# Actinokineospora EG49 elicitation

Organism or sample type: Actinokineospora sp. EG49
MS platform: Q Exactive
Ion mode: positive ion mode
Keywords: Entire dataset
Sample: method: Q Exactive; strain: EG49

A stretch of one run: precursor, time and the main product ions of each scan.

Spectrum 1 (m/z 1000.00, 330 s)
mz 70.065 intens 100, mz 211.144 intens 36, mz 86.096 intens 18, mz 114.091 intens 17, mz 138.128 intens 8, mz 72.044 intens 7, mz 183.149 intens 7, mz 98.060 intens 6, mz 71.069 intens 4, mz 84.081 intens 4, mz 212.147 intens 3, mz 121.065 intens 3, mz 154.074 intens 3, mz 98.984 intens 2, mz 166.122 intens 2, mz 63.998 intens 2

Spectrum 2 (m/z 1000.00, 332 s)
mz 70.065 intens 100, mz 211.144 intens 33, mz 86.096 intens 27, mz 114.091 intens 17, mz 183.092 intens 14, mz 98.060 intens 13, mz 138.128 intens 8, mz 72.045 intens 8, mz 84.081 intens 6, mz 183.149 intens 6, mz 63.998 intens 6, mz 98.984 intens 6, mz 154.074 intens 4, mz 121.065 intens 3, mz 71.069 intens 3, mz 113.964 intens 3, mz 72.937 intens 3, mz 212.147 intens 3, mz 53.003 intens 3

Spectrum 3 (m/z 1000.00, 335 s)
mz 70.065 intens 100, mz 86.096 intens 51, mz 211.144 intens 33, mz 98.060 intens 29, mz 183.092 intens 28, mz 114.091 intens 16, mz 138.128 intens 9, mz 72.045 intens 9, mz 183.149 intens 7, mz 84.081 intens 6, mz 63.998 intens 5, mz 98.984 intens 4, mz 154.073 intens 4, mz 71.069 intens 4, mz 212.147 intens 3, mz 184.095 intens 3, mz 121.065 intens 3, mz 113.964 intens 3, mz 115.054 intens 2, mz 53.003 intens 2, mz 311.068 intens 2, mz 155.154 intens 2

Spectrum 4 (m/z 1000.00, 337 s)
mz 70.065 intens 100, mz 86.096 intens 70, mz 98.060 intens 41, mz 211.144 intens 33, mz 183.092 intens 21, mz 114.091 intens 16, mz 138.128 intens 11, mz 72.044 intens 8, mz 183.149 intens 6, mz 84.081 intens 3, mz 71.069 intens 3, mz 154.073 intens 3, mz 212.147 intens 2, mz 63.998 intens 2, mz 87.100 intens 2, mz 98.984 intens 2

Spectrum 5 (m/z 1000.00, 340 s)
mz 70.065 intens 100, mz 86.097 intens 76, mz 98.060 intens 47, mz 211.144 intens 35, mz 114.091 intens 18, mz 138.128 intens 14, mz 183.092 intens 13, mz 72.045 intens 10, mz 183.149 intens 8, mz 154.074 intens 4, mz 71.069 intens 3, mz 87.100 intens 3, mz 212.147 intens 3, mz 84.081 intens 3, mz 195.092 intens 2, mz 311.069 intens 2, mz 99.063 intens 2, mz 98.984 intens 2

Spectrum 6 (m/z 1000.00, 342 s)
mz 70.065 intens 100, mz 86.097 intens 76, mz 98.060 intens 48, mz 211.144 intens 36, mz 114.091 intens 17, mz 138.128 intens 12, mz 72.045 intens 9, mz 183.149 intens 7, mz 183.092 intens 7, mz 71.069 intens 3, mz 154.074 intens 3, mz 212.147 intens 3, mz 87.100 intens 3, mz 84.081 intens 3, mz 63.998 intens 2, mz 98.984 intens 2, mz 127.086 intens 2

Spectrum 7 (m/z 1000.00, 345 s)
mz 70.065 intens 100, mz 86.097 intens 77, mz 98.060 intens 45, mz 211.144 intens 32, mz 114.091 intens 16, mz 138.128 intens 12, mz 72.045 intens 10, mz 183.149 intens 6, mz 84.081 intens 4, mz 63.998 intens 4, mz 71.069 intens 3, mz 154.074 intens 3, mz 98.984 intens 3, mz 212.147 intens 3, mz 183.092 intens 2

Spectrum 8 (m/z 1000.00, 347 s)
mz 70.065 intens 100, mz 86.096 intens 76, mz 98.060 intens 44, mz 211.144 intens 32, mz 114.091 intens 16, mz 138.128 intens 10, mz 72.044 intens 9, mz 84.081 intens 6, mz 183.149 intens 6, mz 98.984 intens 5, mz 63.998 intens 4, mz 154.073 intens 4, mz 113.964 intens 3, mz 212.147 intens 3, mz 71.068 intens 3, mz 87.100 intens 2, mz 121.065 intens 2, mz 53.003 intens 2, mz 91.054 intens 2

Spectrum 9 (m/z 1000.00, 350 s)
mz 70.065 intens 100, mz 86.096 intens 67, mz 98.060 intens 40, mz 211.144 intens 29, mz 114.091 intens 15, mz 138.128 intens 10, mz 84.081 intens 9, mz 72.045 intens 9, mz 98.984 intens 8, mz 63.998 intens 8, mz 183.149 intens 7, mz 113.964 intens 6, mz 154.074 intens 5, mz 121.065 intens 4, mz 53.003 intens 4, mz 91.054 intens 4, mz 72.937 intens 3, mz 86.060 intens 3, mz 71.069 intens 3, mz 212.147 intens 3, mz 120.081 intens 3, mz 87.004 intens 3

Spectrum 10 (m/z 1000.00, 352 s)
mz 70.065 intens 100, mz 86.096 intens 56, mz 98.060 intens 35, mz 211.144 intens 21, mz 114.091 intens 13, mz 120.081 intens 12, mz 154.074 intens 11, mz 138.128 intens 8, mz 72.044 intens 8, mz 98.984 intens 8, mz 84.081 intens 7, mz 63.998 intens 6, mz 183.149 intens 5, mz 65.039 intens 4, mz 245.128 intens 4, mz 113.964 intens 4, mz 53.003 intens 4, mz 92.049 intens 4, mz 71.069 intens 3, mz 91.054 intens 3, mz 121.065 intens 3, mz 72.937 intens 3

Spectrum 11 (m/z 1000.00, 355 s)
mz 70.065 intens 100, mz 86.096 intens 38, mz 120.081 intens 31, mz 154.074 intens 26, mz 98.060 intens 25, mz 245.128 intens 13, mz 211.144 intens 13, mz 92.049 intens 9, mz 114.091 intens 8, mz 98.984 intens 7, mz 84.081 intens 7, mz 65.039 intens 7, mz 138.128 intens 5, mz 63.998 intens 5, mz 72.044 intens 5, mz 120.044 intens 5, mz 172.112 intens 4, mz 111.044 intens 4, mz 217.133 intens 4, mz 71.069 intens 4, mz 91.054 intens 3, mz 53.003 intens 3

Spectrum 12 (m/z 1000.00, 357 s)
mz 70.065 intens 100, mz 120.081 intens 39, mz 154.074 intens 29, mz 86.097 intens 25, mz 245.128 intens 21, mz 98.060 intens 17, mz 92.050 intens 10, mz 211.144 intens 8, mz 65.039 intens 6, mz 120.044 intens 6, mz 84.081 intens 6, mz 63.998 intens 6, mz 114.091 intens 5, mz 217.134 intens 5, mz 172.112 intens 5, mz 98.984 intens 5, mz 111.044 intens 5, mz 71.069 intens 3, mz 72.045 intens 3, mz 138.128 intens 3, mz 121.065 intens 3, mz 53.003 intens 3

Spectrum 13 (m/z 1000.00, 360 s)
mz 70.065 intens 100, mz 120.081 intens 43, mz 154.074 intens 31, mz 86.096 intens 25, mz 245.128 intens 21, mz 98.060 intens 18, mz 92.049 intens 10, mz 211.144 intens 8, mz 65.039 intens 7, mz 172.112 intens 6, mz 98.984 intens 6, mz 120.044 intens 6, mz 217.133 intens 5, mz 84.081 intens 5, mz 111.044 intens 5, mz 114.091 intens 5, mz 63.998 intens 4, mz 71.069 intens 4, mz 72.044 intens 3, mz 91.054 intens 3, mz 138.128 intens 3, mz 53.003 intens 3

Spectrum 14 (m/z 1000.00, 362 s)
mz 70.065 intens 100, mz 120.081 intens 43, mz 154.074 intens 29, mz 86.096 intens 25, mz 245.128 intens 19, mz 98.060 intens 17, mz 92.049 intens 10, mz 84.081 intens 9, mz 211.144 intens 8, mz 65.039 intens 8, mz 98.984 intens 8, mz 91.054 intens 6, mz 120.044 intens 6, mz 63.998 intens 6, mz 160.112 intens 6, mz 114.091 intens 5, mz 187.123 intens 5, mz 172.112 intens 5, mz 217.133 intens 5, mz 111.044 intens 5, mz 113.964 intens 4, mz 53.003 intens 4

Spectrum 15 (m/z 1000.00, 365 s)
mz 70.065 intens 100, mz 86.096 intens 37, mz 120.081 intens 36, mz 154.074 intens 20, mz 187.123 intens 20, mz 98.060 intens 20, mz 160.112 intens 18, mz 84.081 intens 13, mz 245.128 intens 13, mz 211.144 intens 12, mz 63.998 intens 10, mz 98.984 intens 10, mz 91.054 intens 9, mz 134.060 intens 7, mz 215.118 intens 7, mz 113.964 intens 7, mz 114.091 intens 6, mz 92.049 intens 6, mz 111.044 intens 6, mz 121.065 intens 5, mz 120.044 intens 5, mz 65.039 intens 5

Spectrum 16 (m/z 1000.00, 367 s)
mz 70.065 intens 100, mz 86.096 intens 58, mz 187.123 intens 31, mz 120.081 intens 29, mz 160.112 intens 28, mz 98.060 intens 22, mz 84.081 intens 19, mz 63.998 intens 16, mz 98.984 intens 15, mz 91.054 intens 14, mz 211.144 intens 14, mz 154.074 intens 13, mz 130.065 intens 13, mz 134.060 intens 12, mz 215.118 intens 10, mz 113.964 intens 10, mz 121.065 intens 9, mz 53.003 intens 9, mz 106.065 intens 9, mz 114.091 intens 8, mz 59.049 intens 8, mz 72.937 intens 7

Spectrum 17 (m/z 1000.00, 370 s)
mz 70.065 intens 100, mz 86.096 intens 65, mz 130.065 intens 54, mz 98.060 intens 27, mz 120.081 intens 23, mz 121.065 intens 22, mz 160.112 intens 22, mz 187.123 intens 21, mz 98.984 intens 19, mz 84.081 intens 18, mz 63.998 intens 17, mz 211.144 intens 14, mz 91.054 intens 13, mz 113.964 intens 12, mz 154.073 intens 11, mz 134.060 intens 11, mz 114.091 intens 10, mz 53.003 intens 10, mz 72.937 intens 8, mz 59.049 intens 8, mz 106.065 intens 8, mz 72.044 intens 8

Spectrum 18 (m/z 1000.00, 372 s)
mz 130.065 intens 100, mz 70.065 intens 88, mz 86.096 intens 52, mz 121.065 intens 36, mz 98.060 intens 22, mz 63.998 intens 17, mz 98.984 intens 17, mz 84.081 intens 17, mz 120.081 intens 14, mz 211.144 intens 13, mz 113.964 intens 12, mz 187.123 intens 10, mz 312.120 intens 9, mz 160.112 intens 9, mz 154.073 intens 8, mz 114.091 intens 8, mz 53.003 intens 8, mz 72.044 intens 8, mz 91.054 intens 8, mz 131.068 intens 8, mz 72.937 intens 7, mz 59.049 intens 7

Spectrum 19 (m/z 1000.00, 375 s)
mz 130.065 intens 100, mz 70.065 intens 65, mz 86.096 intens 37, mz 121.065 intens 25, mz 120.081 intens 17, mz 98.060 intens 16, mz 63.998 intens 14, mz 84.081 intens 11, mz 98.984 intens 11, mz 154.074 intens 11, mz 211.144 intens 10, mz 91.054 intens 8, mz 113.964 intens 8, mz 131.068 intens 8, mz 118.065 intens 7, mz 312.120 intens 6, mz 82.065 intens 6, mz 53.003 intens 5, mz 114.091 intens 5, mz 72.937 intens 5, mz 72.044 intens 5, mz 187.123 intens 4

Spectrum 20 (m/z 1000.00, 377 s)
mz 130.065 intens 100, mz 70.065 intens 52, mz 86.096 intens 24, mz 120.081 intens 22, mz 98.060 intens 15, mz 121.065 intens 14, mz 63.998 intens 12, mz 118.065 intens 12, mz 84.081 intens 11, mz 98.984 intens 9, mz 154.074 intens 8, mz 131.068 intens 7, mz 211.144 intens 7, mz 82.065 intens 6, mz 113.964 intens 6, mz 91.054 intens 5, mz 312.120 intens 5, mz 53.003 intens 4, mz 72.937 intens 4, mz 103.054 intens 4, mz 114.091 intens 4, mz 245.128 intens 3

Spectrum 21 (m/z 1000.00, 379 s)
mz 130.065 intens 100, mz 70.065 intens 60, mz 120.081 intens 39, mz 86.096 intens 21, mz 98.060 intens 20, mz 118.065 intens 17, mz 154.074 intens 13, mz 63.998 intens 11, mz 84.081 intens 10, mz 121.065 intens 9, mz 98.984 intens 9, mz 131.068 intens 8, mz 91.054 intens 7, mz 82.065 intens 7, mz 211.144 intens 6, mz 113.964 intens 6, mz 245.128 intens 6, mz 53.003 intens 4, mz 72.044 intens 4, mz 72.937 intens 4, mz 114.091 intens 4, mz 103.054 intens 4

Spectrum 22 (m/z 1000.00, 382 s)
mz 130.065 intens 100, mz 70.065 intens 91, mz 120.081 intens 74, mz 98.060 intens 32, mz 86.096 intens 26, mz 154.074 intens 24, mz 118.065 intens 23, mz 84.081 intens 14, mz 63.998 intens 14, mz 98.984 intens 11, mz 245.128 intens 11, mz 91.054 intens 11, mz 121.065 intens 9, mz 113.964 intens 8, mz 131.068 intens 8, mz 211.144 intens 7, mz 82.065 intens 6, mz 53.003 intens 6, mz 72.044 intens 5, mz 103.054 intens 5, mz 72.937 intens 5, mz 121.084 intens 4

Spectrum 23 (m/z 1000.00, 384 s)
mz 70.065 intens 100, mz 120.081 intens 79, mz 130.065 intens 73, mz 98.060 intens 37, mz 86.096 intens 32, mz 154.074 intens 26, mz 118.065 intens 20, mz 84.081 intens 15, mz 98.984 intens 14, mz 63.998 intens 13, mz 245.128 intens 12, mz 91.054 intens 11, mz 113.964 intens 10, mz 211.144 intens 9, mz 121.065 intens 7, mz 53.003 intens 7, mz 72.937 intens 6, mz 72.081 intens 6, mz 114.091 intens 6, mz 121.084 intens 6, mz 72.044 intens 5, mz 55.055 intens 5

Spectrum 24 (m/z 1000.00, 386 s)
mz 70.065 intens 100, mz 120.081 intens 66, mz 130.065 intens 52, mz 86.096 intens 44, mz 98.060 intens 35, mz 84.081 intens 23, mz 154.074 intens 21, mz 63.998 intens 20, mz 98.984 intens 19, mz 72.081 intens 17, mz 113.964 intens 14, mz 118.065 intens 13, mz 211.144 intens 11, mz 91.054 intens 9, mz 121.065 intens 8, mz 245.128 intens 8, mz 53.003 intens 8, mz 72.044 intens 8, mz 114.091 intens 7, mz 87.004 intens 7, mz 72.937 intens 7, mz 111.044 intens 6

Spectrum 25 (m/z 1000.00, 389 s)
mz 70.065 intens 100, mz 86.097 intens 58, mz 120.081 intens 51, mz 72.081 intens 41, mz 98.060 intens 36, mz 130.065 intens 36, mz 84.081 intens 28, mz 63.998 intens 27, mz 98.984 intens 23, mz 113.964 intens 20, mz 154.074 intens 19, mz 140.143 intens 14, mz 211.144 intens 13, mz 114.091 intens 12, mz 53.003 intens 11, mz 72.045 intens 11, mz 72.937 intens 10, mz 305.081 intens 9, mz 91.054 intens 9, mz 118.065 intens 9, mz 87.004 intens 9, mz 55.055 intens 8

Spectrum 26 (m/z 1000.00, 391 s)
mz 70.065 intens 100, mz 86.097 intens 62, mz 120.081 intens 51, mz 72.081 intens 49, mz 98.060 intens 35, mz 84.081 intens 28, mz 130.065 intens 28, mz 63.998 intens 23, mz 98.984 intens 22, mz 154.074 intens 20, mz 113.964 intens 17, mz 323.092 intens 17, mz 140.143 intens 17, mz 305.081 intens 17, mz 114.091 intens 15, mz 211.144 intens 13, mz 53.003 intens 11, mz 91.054 intens 10, mz 87.004 intens 10, mz 72.045 intens 10, mz 55.055 intens 10, mz 72.937 intens 9

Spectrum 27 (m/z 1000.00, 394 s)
mz 70.065 intens 100, mz 120.081 intens 58, mz 86.097 intens 50, mz 98.060 intens 35, mz 72.081 intens 32, mz 84.081 intens 23, mz 154.074 intens 21, mz 98.984 intens 20, mz 130.065 intens 20, mz 305.081 intens 19, mz 63.998 intens 18, mz 323.092 intens 17, mz 113.964 intens 16, mz 211.144 intens 12, mz 114.091 intens 12, mz 140.143 intens 11, mz 53.003 intens 10, mz 91.054 intens 9, mz 87.004 intens 9, mz 72.045 intens 9, mz 72.937 intens 8, mz 245.128 intens 7

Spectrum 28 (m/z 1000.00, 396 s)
mz 70.065 intens 100, mz 120.081 intens 77, mz 98.060 intens 36, mz 86.096 intens 35, mz 154.074 intens 24, mz 84.081 intens 22, mz 130.065 intens 21, mz 63.998 intens 21, mz 98.984 intens 19, mz 72.081 intens 18, mz 113.964 intens 15, mz 323.091 intens 12, mz 305.081 intens 11, mz 245.128 intens 10, mz 53.003 intens 10, mz 211.144 intens 9, mz 87.004 intens 9, mz 91.054 intens 8, mz 72.937 intens 7, mz 114.091 intens 7, mz 72.044 intens 7, mz 121.065 intens 6

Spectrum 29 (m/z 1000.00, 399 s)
mz 70.065 intens 100, mz 120.081 intens 88, mz 98.060 intens 37, mz 130.065 intens 27, mz 86.096 intens 27, mz 154.074 intens 26, mz 84.081 intens 18, mz 63.998 intens 17, mz 98.984 intens 17, mz 113.964 intens 14, mz 245.128 intens 12, mz 53.003 intens 8, mz 72.081 intens 8, mz 87.004 intens 8, mz 72.937 intens 7, mz 305.081 intens 7, mz 211.144 intens 7, mz 91.054 intens 7, mz 323.091 intens 6, mz 121.084 intens 6, mz 114.091 intens 6, mz 77.999 intens 5

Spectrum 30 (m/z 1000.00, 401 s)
mz 70.065 intens 100, mz 120.081 intens 90, mz 98.060 intens 39, mz 154.074 intens 30, mz 130.065 intens 26, mz 86.096 intens 25, mz 84.081 intens 17, mz 63.998 intens 17, mz 98.984 intens 15, mz 245.128 intens 13, mz 113.964 intens 11, mz 53.003 intens 8, mz 211.144 intens 7, mz 91.054 intens 7, mz 72.081 intens 6, mz 72.937 intens 6, mz 87.004 intens 6, mz 121.084 intens 6, mz 57.070 intens 6, mz 121.065 intens 6, mz 114.091 intens 5, mz 72.044 intens 5

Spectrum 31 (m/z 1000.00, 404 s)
mz 70.065 intens 100, mz 120.081 intens 86, mz 98.060 intens 36, mz 154.074 intens 26, mz 86.097 intens 23, mz 130.065 intens 21, mz 84.081 intens 18, mz 98.984 intens 16, mz 63.998 intens 15, mz 113.964 intens 12, mz 245.128 intens 10, mz 53.003 intens 9, mz 57.070 intens 9, mz 87.004 intens 8, mz 211.144 intens 7, mz 72.937 intens 6, mz 121.084 intens 6, mz 91.054 intens 6, mz 114.091 intens 5, mz 55.055 intens 5, mz 121.065 intens 5, mz 72.081 intens 4

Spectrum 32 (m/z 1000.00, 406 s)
mz 70.065 intens 100, mz 120.081 intens 78, mz 98.060 intens 39, mz 86.096 intens 28, mz 154.074 intens 25, mz 98.984 intens 20, mz 130.065 intens 20, mz 84.081 intens 19, mz 113.964 intens 18, mz 57.070 intens 15, mz 63.998 intens 15, mz 53.003 intens 12, mz 245.128 intens 9, mz 72.937 intens 9, mz 55.055 intens 8, mz 211.144 intens 8, mz 91.054 intens 8, mz 87.004 intens 7, mz 121.065 intens 7, mz 114.091 intens 6, mz 149.023 intens 5, mz 72.044 intens 5

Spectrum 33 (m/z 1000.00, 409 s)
mz 70.065 intens 100, mz 120.081 intens 63, mz 86.096 intens 35, mz 98.060 intens 34, mz 113.964 intens 26, mz 84.081 intens 23, mz 98.984 intens 22, mz 63.998 intens 21, mz 154.074 intens 19, mz 130.065 intens 14, mz 87.004 intens 13, mz 72.937 intens 12, mz 57.070 intens 12, mz 53.003 intens 12, mz 211.144 intens 9, mz 72.081 intens 8, mz 91.054 intens 8, mz 55.055 intens 8, mz 77.999 intens 7, mz 245.128 intens 6, mz 90.948 intens 6, mz 72.044 intens 6

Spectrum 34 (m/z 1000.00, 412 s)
mz 70.065 intens 100, mz 120.081 intens 65, mz 86.097 intens 33, mz 98.060 intens 32, mz 84.081 intens 20, mz 98.984 intens 19, mz 154.074 intens 18, mz 113.964 intens 17, mz 63.998 intens 14, mz 130.065 intens 13, mz 87.004 intens 11, mz 72.937 intens 10, mz 53.003 intens 10, mz 211.144 intens 9, mz 91.054 intens 8, mz 57.070 intens 7, mz 72.081 intens 6, mz 245.129 intens 6, mz 114.091 intens 6, mz 55.055 intens 6, mz 121.065 intens 6, mz 118.065 intens 5

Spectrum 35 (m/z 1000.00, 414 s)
mz 70.065 intens 100, mz 120.081 intens 47, mz 86.096 intens 38, mz 84.081 intens 31, mz 98.060 intens 30, mz 98.984 intens 28, mz 113.964 intens 28, mz 63.998 intens 27, mz 87.004 intens 15, mz 130.065 intens 15, mz 154.074 intens 14, mz 72.937 intens 13, mz 53.003 intens 13, mz 211.144 intens 10, mz 91.054 intens 10, mz 77.999 intens 9, mz 121.065 intens 8, mz 72.081 intens 8, mz 72.044 intens 8, mz 90.948 intens 7, mz 79.021 intens 7, mz 57.070 intens 7

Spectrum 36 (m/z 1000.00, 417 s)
mz 70.065 intens 100, mz 120.081 intens 44, mz 86.096 intens 44, mz 113.964 intens 38, mz 98.984 intens 35, mz 98.060 intens 34, mz 84.081 intens 32, mz 63.998 intens 27, mz 130.065 intens 25, mz 87.004 intens 17, mz 72.937 intens 16, mz 53.003 intens 15, mz 154.074 intens 15, mz 77.999 intens 12, mz 211.144 intens 12, mz 90.948 intens 11, mz 72.081 intens 11, mz 91.054 intens 11, mz 72.044 intens 11, mz 121.065 intens 10, mz 114.091 intens 10, mz 55.055 intens 9

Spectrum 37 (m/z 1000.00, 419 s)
mz 70.065 intens 100, mz 86.096 intens 46, mz 120.081 intens 35, mz 113.964 intens 33, mz 84.081 intens 31, mz 98.060 intens 29, mz 98.984 intens 26, mz 130.065 intens 22, mz 63.998 intens 22, mz 87.004 intens 19, mz 72.081 intens 16, mz 72.937 intens 14, mz 53.003 intens 12, mz 154.073 intens 11, mz 77.999 intens 10, mz 211.144 intens 10, mz 91.054 intens 9, mz 90.948 intens 9, mz 121.065 intens 9, mz 72.044 intens 9, mz 114.091 intens 8, mz 106.992 intens 7

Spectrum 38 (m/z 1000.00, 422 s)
mz 70.065 intens 100, mz 86.096 intens 52, mz 113.964 intens 50, mz 84.081 intens 41, mz 130.065 intens 41, mz 98.984 intens 41, mz 63.998 intens 31, mz 98.060 intens 29, mz 120.081 intens 25, mz 87.004 intens 23, mz 72.081 intens 23, mz 72.937 intens 20, mz 53.003 intens 18, mz 77.999 intens 15, mz 90.948 intens 15, mz 91.054 intens 15, mz 211.144 intens 13, mz 72.045 intens 12, mz 121.065 intens 10, mz 55.055 intens 10, mz 149.023 intens 10, mz 106.992 intens 9

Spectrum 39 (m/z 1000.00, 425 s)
mz 70.065 intens 100, mz 86.096 intens 51, mz 130.065 intens 44, mz 113.964 intens 37, mz 84.081 intens 34, mz 98.984 intens 34, mz 120.081 intens 29, mz 98.060 intens 29, mz 63.998 intens 26, mz 72.081 intens 23, mz 87.004 intens 17, mz 91.054 intens 17, mz 53.003 intens 16, mz 72.937 intens 15, mz 211.144 intens 13, mz 154.073 intens 13, mz 90.948 intens 12, mz 118.065 intens 11, mz 72.044 intens 11, mz 77.999 intens 11, mz 114.091 intens 10, mz 121.065 intens 10

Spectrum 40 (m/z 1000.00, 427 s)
mz 70.065 intens 100, mz 130.065 intens 65, mz 86.096 intens 48, mz 113.964 intens 41, mz 84.081 intens 40, mz 98.984 intens 37, mz 63.998 intens 25, mz 98.060 intens 24, mz 87.004 intens 22, mz 72.081 intens 20, mz 120.081 intens 20, mz 91.054 intens 19, mz 53.003 intens 18, mz 72.937 intens 18, mz 118.065 intens 14, mz 77.999 intens 13, mz 72.044 intens 11, mz 211.144 intens 11, mz 90.948 intens 10, mz 121.065 intens 10, mz 114.091 intens 9, mz 56.965 intens 8

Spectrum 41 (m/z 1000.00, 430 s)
mz 70.066 intens 100, mz 130.066 intens 87, mz 86.097 intens 55, mz 113.964 intens 43, mz 98.985 intens 42, mz 84.081 intens 39, mz 63.998 intens 32, mz 98.061 intens 30, mz 72.938 intens 21, mz 120.081 intens 20, mz 53.003 intens 20, mz 91.055 intens 20, mz 72.081 intens 19, mz 87.005 intens 19, mz 90.948 intens 16, mz 77.999 intens 14, mz 211.145 intens 14, mz 118.066 intens 14, mz 114.092 intens 11, mz 55.055 intens 10, mz 72.045 intens 10, mz 149.024 intens 10

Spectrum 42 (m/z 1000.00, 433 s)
mz 130.065 intens 100, mz 70.065 intens 90, mz 86.096 intens 46, mz 113.964 intens 41, mz 84.081 intens 38, mz 98.984 intens 35, mz 98.060 intens 24, mz 63.998 intens 23, mz 87.004 intens 20, mz 120.081 intens 19, mz 72.937 intens 18, mz 53.003 intens 16, mz 91.054 intens 15, mz 90.948 intens 13, mz 72.081 intens 13, mz 77.999 intens 13, mz 211.144 intens 12, mz 118.065 intens 12, mz 305.081 intens 10, mz 121.065 intens 10, mz 57.070 intens 9, mz 323.091 intens 9

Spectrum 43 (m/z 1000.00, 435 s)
mz 130.066 intens 100, mz 70.066 intens 78, mz 86.097 intens 33, mz 113.964 intens 30, mz 84.081 intens 29, mz 98.985 intens 26, mz 120.081 intens 20, mz 98.061 intens 19, mz 63.998 intens 19, mz 87.004 intens 14, mz 53.003 intens 13, mz 72.938 intens 13, mz 91.055 intens 12, mz 72.081 intens 10, mz 90.948 intens 9, mz 77.999 intens 9, mz 121.065 intens 9, mz 118.066 intens 8, mz 154.074 intens 8, mz 57.071 intens 8, mz 211.145 intens 7, mz 72.045 intens 7

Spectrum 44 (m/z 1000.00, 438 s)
mz 130.065 intens 100, mz 70.065 intens 62, mz 86.096 intens 28, mz 113.964 intens 26, mz 84.081 intens 23, mz 98.984 intens 22, mz 98.060 intens 15, mz 63.998 intens 15, mz 87.004 intens 12, mz 53.003 intens 12, mz 72.937 intens 12, mz 57.070 intens 9, mz 120.081 intens 9, mz 77.999 intens 8, mz 90.948 intens 8, mz 211.144 intens 8, mz 72.081 intens 8, mz 131.068 intens 7, mz 91.054 intens 7, mz 121.065 intens 6, mz 72.044 intens 6, mz 305.081 intens 6

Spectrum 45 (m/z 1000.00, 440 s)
mz 130.065 intens 100, mz 70.065 intens 58, mz 84.081 intens 28, mz 86.096 intens 25, mz 113.964 intens 24, mz 98.984 intens 22, mz 63.998 intens 16, mz 87.004 intens 14, mz 98.060 intens 12, mz 53.003 intens 11, mz 72.937 intens 11, mz 57.070 intens 11, mz 120.081 intens 10, mz 323.091 intens 9, mz 305.080 intens 9, mz 77.999 intens 8, mz 211.144 intens 7, mz 72.081 intens 7, mz 55.055 intens 7, mz 90.948 intens 6, mz 131.068 intens 6, mz 91.054 intens 6

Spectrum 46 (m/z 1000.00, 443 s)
mz 130.065 intens 100, mz 70.065 intens 64, mz 86.097 intens 29, mz 84.081 intens 28, mz 113.964 intens 27, mz 98.984 intens 26, mz 98.060 intens 17, mz 87.004 intens 17, mz 305.081 intens 17, mz 63.998 intens 15, mz 323.092 intens 15, mz 53.003 intens 14, mz 57.070 intens 13, mz 120.081 intens 12, mz 72.937 intens 11, mz 77.999 intens 8, mz 72.081 intens 8, mz 211.144 intens 8, mz 91.054 intens 7, mz 90.948 intens 7, mz 118.065 intens 7, mz 72.045 intens 7

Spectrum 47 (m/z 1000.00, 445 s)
mz 130.065 intens 100, mz 70.065 intens 82, mz 305.081 intens 41, mz 323.091 intens 41, mz 84.081 intens 38, mz 86.096 intens 37, mz 113.964 intens 34, mz 98.984 intens 33, mz 63.998 intens 25, mz 98.060 intens 19, mz 87.004 intens 18, mz 53.003 intens 17, mz 72.937 intens 16, mz 57.070 intens 15, mz 120.081 intens 14, mz 211.144 intens 12, mz 77.999 intens 11, mz 90.948 intens 11, mz 72.081 intens 10, mz 55.055 intens 10, mz 91.054 intens 9, mz 121.065 intens 8

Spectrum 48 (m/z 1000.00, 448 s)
mz 70.065 intens 100, mz 130.065 intens 81, mz 323.091 intens 81, mz 305.081 intens 77, mz 86.096 intens 48, mz 113.964 intens 46, mz 98.984 intens 44, mz 84.081 intens 42, mz 63.998 intens 28, mz 87.004 intens 26, mz 98.060 intens 24, mz 53.003 intens 23, mz 72.937 intens 18, mz 57.070 intens 14, mz 120.081 intens 14, mz 90.948 intens 14, mz 77.999 intens 13, mz 306.084 intens 13, mz 324.095 intens 12, mz 91.054 intens 11, mz 55.055 intens 11, mz 121.065 intens 10

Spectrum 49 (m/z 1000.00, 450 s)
mz 70.065 intens 100, mz 323.091 intens 86, mz 305.081 intens 82, mz 86.096 intens 51, mz 113.964 intens 45, mz 84.081 intens 41, mz 130.065 intens 39, mz 120.081 intens 28, mz 63.998 intens 26, mz 98.060 intens 26, mz 98.984 intens 26, mz 87.004 intens 23, mz 72.937 intens 18, mz 77.999 intens 16, mz 53.003 intens 15, mz 121.065 intens 15, mz 211.144 intens 14, mz 324.095 intens 14, mz 306.084 intens 13, mz 105.070 intens 13, mz 91.054 intens 12, mz 106.992 intens 10

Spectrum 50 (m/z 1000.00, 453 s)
mz 323.091 intens 100, mz 305.081 intens 91, mz 70.065 intens 51, mz 84.081 intens 24, mz 86.096 intens 23, mz 113.964 intens 20, mz 98.984 intens 20, mz 324.095 intens 16, mz 306.084 intens 15, mz 63.998 intens 14, mz 130.065 intens 13, mz 98.060 intens 13, mz 87.004 intens 10, mz 277.086 intens 9, mz 53.003 intens 9, mz 72.937 intens 8, mz 120.081 intens 8, mz 105.070 intens 8, mz 91.054 intens 8, mz 77.999 intens 7, mz 211.144 intens 7, mz 121.065 intens 7

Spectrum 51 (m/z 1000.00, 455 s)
mz 323.091 intens 100, mz 305.081 intens 97, mz 70.065 intens 38, mz 84.081 intens 21, mz 324.095 intens 18, mz 86.096 intens 18, mz 98.984 intens 17, mz 306.084 intens 17, mz 113.964 intens 15, mz 63.998 intens 13, mz 98.060 intens 10, mz 105.070 intens 9, mz 87.004 intens 9, mz 277.086 intens 8, mz 469.150 intens 8, mz 53.003 intens 7, mz 130.065 intens 7, mz 120.081 intens 6, mz 91.054 intens 6, mz 211.144 intens 6, mz 72.937 intens 6, mz 121.065 intens 6

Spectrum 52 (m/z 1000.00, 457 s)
mz 305.081 intens 100, mz 323.092 intens 100, mz 70.065 intens 24, mz 324.095 intens 18, mz 306.084 intens 18, mz 84.081 intens 13, mz 86.096 intens 12, mz 98.984 intens 12, mz 277.086 intens 12, mz 113.964 intens 10, mz 469.150 intens 9, mz 105.070 intens 9, mz 63.998 intens 7, mz 98.060 intens 6, mz 87.004 intens 5, mz 281.081 intens 5, mz 53.003 intens 5, mz 85.028 intens 5, mz 72.937 intens 5, mz 91.054 intens 4, mz 211.144 intens 4, mz 130.065 intens 4

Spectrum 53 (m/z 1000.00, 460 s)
mz 323.092 intens 100, mz 305.081 intens 99, mz 70.065 intens 22, mz 324.095 intens 19, mz 306.084 intens 18, mz 84.081 intens 16, mz 105.070 intens 14, mz 277.086 intens 12, mz 469.150 intens 11, mz 86.097 intens 9, mz 98.984 intens 9, mz 113.964 intens 9, mz 63.998 intens 8, mz 85.028 intens 5, mz 98.060 intens 5, mz 281.081 intens 5, mz 120.081 intens 5, mz 87.004 intens 5, mz 121.065 intens 5, mz 130.065 intens 5, mz 91.054 intens 5, mz 53.003 intens 4

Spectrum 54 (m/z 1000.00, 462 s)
mz 305.081 intens 100, mz 323.092 intens 98, mz 70.065 intens 18, mz 306.084 intens 18, mz 324.095 intens 17, mz 277.086 intens 13, mz 105.070 intens 12, mz 469.149 intens 10, mz 84.081 intens 9, mz 98.984 intens 9, mz 86.096 intens 8, mz 113.964 intens 5, mz 281.081 intens 5, mz 98.060 intens 5, mz 63.998 intens 4, mz 85.028 intens 4, mz 53.003 intens 4, mz 87.004 intens 3, mz 130.065 intens 3, mz 91.054 intens 3, mz 71.049 intens 3, mz 120.081 intens 3

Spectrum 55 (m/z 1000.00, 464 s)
mz 305.081 intens 100, mz 323.091 intens 96, mz 306.084 intens 19, mz 105.070 intens 18, mz 324.095 intens 16, mz 70.065 intens 16, mz 277.086 intens 11, mz 84.081 intens 10, mz 469.150 intens 10, mz 86.096 intens 8, mz 98.984 intens 8, mz 63.998 intens 6, mz 113.964 intens 6, mz 281.081 intens 5, mz 87.004 intens 4, mz 91.054 intens 4, mz 98.060 intens 4, mz 85.028 intens 4, mz 53.003 intens 3, mz 72.937 intens 3, mz 130.065 intens 3, mz 71.049 intens 3

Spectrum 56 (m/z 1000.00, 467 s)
mz 323.094 intens 100, mz 305.083 intens 98, mz 105.071 intens 29, mz 70.066 intens 25, mz 324.097 intens 18, mz 306.086 intens 17, mz 84.081 intens 15, mz 86.097 intens 13, mz 277.088 intens 11, mz 98.985 intens 10, mz 113.964 intens 9, mz 469.153 intens 9, mz 63.998 intens 9, mz 98.061 intens 7, mz 91.055 intens 7, mz 130.066 intens 6, mz 281.083 intens 5, mz 87.005 intens 5, mz 53.003 intens 5, mz 121.066 intens 5, mz 120.082 intens 4, mz 118.066 intens 4

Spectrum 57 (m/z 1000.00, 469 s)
mz 323.093 intens 100, mz 305.083 intens 99, mz 105.071 intens 76, mz 70.066 intens 43, mz 84.081 intens 26, mz 113.964 intens 21, mz 86.097 intens 21, mz 98.985 intens 19, mz 306.086 intens 18, mz 324.097 intens 17, mz 63.998 intens 16, mz 91.055 intens 14, mz 130.066 intens 14, mz 87.005 intens 13, mz 98.061 intens 11, mz 118.066 intens 10, mz 72.938 intens 9, mz 277.087 intens 9, mz 53.003 intens 9, mz 120.081 intens 8, mz 79.055 intens 8, mz 121.065 intens 7

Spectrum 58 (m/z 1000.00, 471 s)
mz 105.071 intens 100, mz 305.083 intens 52, mz 70.066 intens 50, mz 323.094 intens 46, mz 86.097 intens 27, mz 113.965 intens 24, mz 98.985 intens 23, mz 84.081 intens 22, mz 91.055 intens 17, mz 130.066 intens 14, mz 87.005 intens 13, mz 63.998 intens 13, mz 72.938 intens 13, mz 98.061 intens 12, mz 53.003 intens 11, mz 79.055 intens 11, mz 118.066 intens 10, mz 77.999 intens 8, mz 306.086 intens 8, mz 103.055 intens 7, mz 121.066 intens 7, mz 120.082 intens 7

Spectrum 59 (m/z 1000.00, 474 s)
mz 105.071 intens 100, mz 70.066 intens 36, mz 113.964 intens 21, mz 84.081 intens 18, mz 305.083 intens 18, mz 98.985 intens 18, mz 86.097 intens 17, mz 323.094 intens 16, mz 91.055 intens 14, mz 87.005 intens 11, mz 130.066 intens 11, mz 63.998 intens 11, mz 79.055 intens 10, mz 118.066 intens 9, mz 98.061 intens 9, mz 72.938 intens 9, mz 53.003 intens 7, mz 106.074 intens 7, mz 103.055 intens 6, mz 77.999 intens 6, mz 121.066 intens 6, mz 90.948 intens 5

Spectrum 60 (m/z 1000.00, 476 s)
mz 105.071 intens 100, mz 70.066 intens 21, mz 113.964 intens 12, mz 84.081 intens 12, mz 79.055 intens 11, mz 86.097 intens 10, mz 98.985 intens 10, mz 91.055 intens 9, mz 63.998 intens 8, mz 87.005 intens 7, mz 130.066 intens 7, mz 106.074 intens 7, mz 103.055 intens 6, mz 72.938 intens 6, mz 118.066 intens 5, mz 53.003 intens 5, mz 77.999 intens 5, mz 98.061 intens 4, mz 53.039 intens 4, mz 305.083 intens 4, mz 90.948 intens 3, mz 121.066 intens 3

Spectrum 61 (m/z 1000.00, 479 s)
mz 105.071 intens 100, mz 70.066 intens 20, mz 113.964 intens 12, mz 86.097 intens 11, mz 84.081 intens 10, mz 79.055 intens 9, mz 98.985 intens 9, mz 91.055 intens 9, mz 130.066 intens 8, mz 106.074 intens 8, mz 103.055 intens 7, mz 63.998 intens 7, mz 87.005 intens 6, mz 118.066 intens 6, mz 72.938 intens 5, mz 98.061 intens 4, mz 77.999 intens 4, mz 121.065 intens 4, mz 53.003 intens 4, mz 339.089 intens 3, mz 120.081 intens 3, mz 53.039 intens 3

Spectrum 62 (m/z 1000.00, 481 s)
mz 105.071 intens 100, mz 70.066 intens 17, mz 113.964 intens 12, mz 79.055 intens 11, mz 86.097 intens 10, mz 84.081 intens 10, mz 98.985 intens 9, mz 130.066 intens 8, mz 106.074 intens 8, mz 103.055 intens 8, mz 91.055 intens 7, mz 87.005 intens 6, mz 118.066 intens 5, mz 63.998 intens 5, mz 72.938 intens 4, mz 339.089 intens 4, mz 53.003 intens 4, mz 53.039 intens 4, mz 98.061 intens 4, mz 77.999 intens 3, mz 90.948 intens 3, mz 121.065 intens 3

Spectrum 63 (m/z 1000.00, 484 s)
mz 105.071 intens 100, mz 70.066 intens 16, mz 113.965 intens 11, mz 86.097 intens 11, mz 84.081 intens 9, mz 98.985 intens 9, mz 79.055 intens 9, mz 130.066 intens 9, mz 106.074 intens 7, mz 91.055 intens 6, mz 103.055 intens 6, mz 87.005 intens 6, mz 63.998 intens 5, mz 339.089 intens 5, mz 72.938 intens 5, mz 118.066 intens 4, mz 53.003 intens 4, mz 86.061 intens 4, mz 98.061 intens 3, mz 53.039 intens 3, mz 77.999 intens 3, mz 90.948 intens 3
